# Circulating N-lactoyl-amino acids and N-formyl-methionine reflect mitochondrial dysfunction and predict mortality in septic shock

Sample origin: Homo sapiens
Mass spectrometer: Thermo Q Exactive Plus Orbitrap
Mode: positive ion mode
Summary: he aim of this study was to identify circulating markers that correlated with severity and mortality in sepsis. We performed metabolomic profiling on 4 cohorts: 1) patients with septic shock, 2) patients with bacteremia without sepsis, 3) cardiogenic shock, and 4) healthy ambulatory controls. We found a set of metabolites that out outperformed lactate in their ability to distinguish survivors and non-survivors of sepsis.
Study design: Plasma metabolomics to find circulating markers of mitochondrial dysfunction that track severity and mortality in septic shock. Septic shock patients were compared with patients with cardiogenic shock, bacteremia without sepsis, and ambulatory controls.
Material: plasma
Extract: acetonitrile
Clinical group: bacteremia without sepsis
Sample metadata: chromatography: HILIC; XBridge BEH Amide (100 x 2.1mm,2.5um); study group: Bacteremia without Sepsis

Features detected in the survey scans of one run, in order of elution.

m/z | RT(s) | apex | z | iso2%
151.110 | 84 | 5.8e5 | - | -
84.044 | 84 | 4.4e5 | - | -
115.050 | 84 | 3.3e5 | - | -
125.071 | 84 | 2.4e5 | - | -
97.076 | 84 | 2.2e5 | - | -
101.071 | 84 | 1.9e5 | - | -
95.060 | 84 | 1.9e5 | - | -
127.086 | 84 | 1.3e5 | - | -
136.076 | 84 | 1.2e5 | - | -
87.055 | 84 | 1.2e5 | - | -
123.055 | 84 | 6.6e4 | - | -
115.075 | 86 | 2.5e5 | - | -
97.040 | 86 | 2.0e5 | - | -
129.091 | 86 | 1.7e5 | - | -
165.127 | 86 | 6.6e4 | - | -
88.076 | 87 | 7.0e5 | - | -
93.070 | 87 | 3.9e5 | - | -
269.211 | 87 | 9.9e4 | - | -
167.106 | 87 | 8.3e4 | - | -
136.062 | 87 | 5.9e4 | - | -
130.086 | 88 | 3.0e5 | - | -
171.149 | 88 | 2.6e5 | - | -
583.254 | 88 | 2.6e5 | - | -
155.106 | 88 | 2.5e5 | - | -
131.107 | 88 | 2.2e5 | - | -
313.143 | 88 | 2.1e5 | - | -
191.164 | 88 | 2.0e5 | - | -
183.101 | 88 | 2.0e5 | - | -
128.107 | 88 | 2.0e5 | - | -
348.133 | 88 | 1.7e5 | - | -
98.984 | 88 | 1.2e5 | - | -
209.154 | 88 | 1.0e5 | - | -
169.122 | 88 | 9.6e4 | - | -
338.217 | 89 | 9.0e5 | - | -
92.731 | 89 | 5.5e5 | - | -
149.117 | 89 | 5.5e5 | - | -
273.054 | 89 | 5.0e5 | - | -
830.567 | 89 | 4.9e5 | 1 | -
822.634 | 89 | 4.5e5 | 1 | -
89.615 | 89 | 4.1e5 | - | -
